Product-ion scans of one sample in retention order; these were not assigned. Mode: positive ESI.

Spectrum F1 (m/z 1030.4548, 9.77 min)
strong [> 25 %]: 89.0586,119.0525,133.0866,147.0479,159.1028,163.0784,177.1101,207.1046,251.1300,283.2652,284.2643,309.2803,310.2829,1027.7501.

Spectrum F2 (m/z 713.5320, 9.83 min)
strong [> 25 %]: 401.2301,402.2333,713.5294. medium [5–25 %]: 309.2791,310.2803,403.2375. weak [≤ 5 %]: 133.0869,249.1487,283.2613,311.2816,399.2135,429.2584,437.2324,711.5225.

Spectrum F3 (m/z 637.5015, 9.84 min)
strong [> 25 %]: 637.5010. medium [5–25 %]: 125.0977,283.2652,309.2805,327.1663,329.2098. weak [≤ 5 %]: 87.0471,88.0440,245.1165,311.3013,330.2308,369.3639,438.2969,635.4573.

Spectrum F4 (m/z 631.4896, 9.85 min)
strong [> 25 %]: 209.0791,227.2018,255.2326,283.2618,317.1746,319.1884,345.2410,347.2228,631.4952. medium [5–25 %]: 320.1913,346.2461,347.1699,348.2215,629.5023.

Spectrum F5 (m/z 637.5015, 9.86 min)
strong [> 25 %]: 637.5016. weak [≤ 5 %]: 97.1024,99.0465,141.1688,147.0181,255.2292,283.2613,284.2660,299.1669,327.1928,357.2061,507.2767,631.6303,635.5167.

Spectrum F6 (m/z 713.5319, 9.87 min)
strong [> 25 %]: 309.2802,401.2297,402.2343,713.5308. medium [5–25 %]: 137.1297,310.2828,403.2389,403.2838,429.2672,431.2836,457.2995,657.5057,711.5162. weak [≤ 5 %]: 133.0857.

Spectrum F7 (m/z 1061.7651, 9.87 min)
strong [> 25 %]: 227.2009,311.2950,1061.7688. medium [5–25 %]: 228.2045,255.2353,283.2644,284.2669,309.2787,310.2823,312.2990,313.3020,1057.8107,1058.8137,1059.7882.

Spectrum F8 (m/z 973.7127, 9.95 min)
strong [> 25 %]: 973.7150. medium [5–25 %]: 226.9498,227.2033,255.2338,256.2384,283.2651,284.2663,309.2793,311.2951. weak [≤ 5 %]: 228.2062,312.2955,362.9284,430.9200,498.8970.

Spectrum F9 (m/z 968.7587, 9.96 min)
strong [> 25 %]: 227.1994,255.2320,283.2646,311.2929. medium [5–25 %]: 158.9617,226.9515,228.2039,256.2354,284.2660,313.2988,916.0494,966.3845,966.8960,968.7713.

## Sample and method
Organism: Homo sapiens
Instrument: maXis
Study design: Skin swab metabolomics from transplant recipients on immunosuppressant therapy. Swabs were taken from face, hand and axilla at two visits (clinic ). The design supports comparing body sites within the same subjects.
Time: lab visit
Side: Right
Clinical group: transplant recipients, chronic illness
Method: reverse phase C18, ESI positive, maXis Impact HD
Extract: methanol 100%
Treatment: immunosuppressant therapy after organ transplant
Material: face skin swab
Study: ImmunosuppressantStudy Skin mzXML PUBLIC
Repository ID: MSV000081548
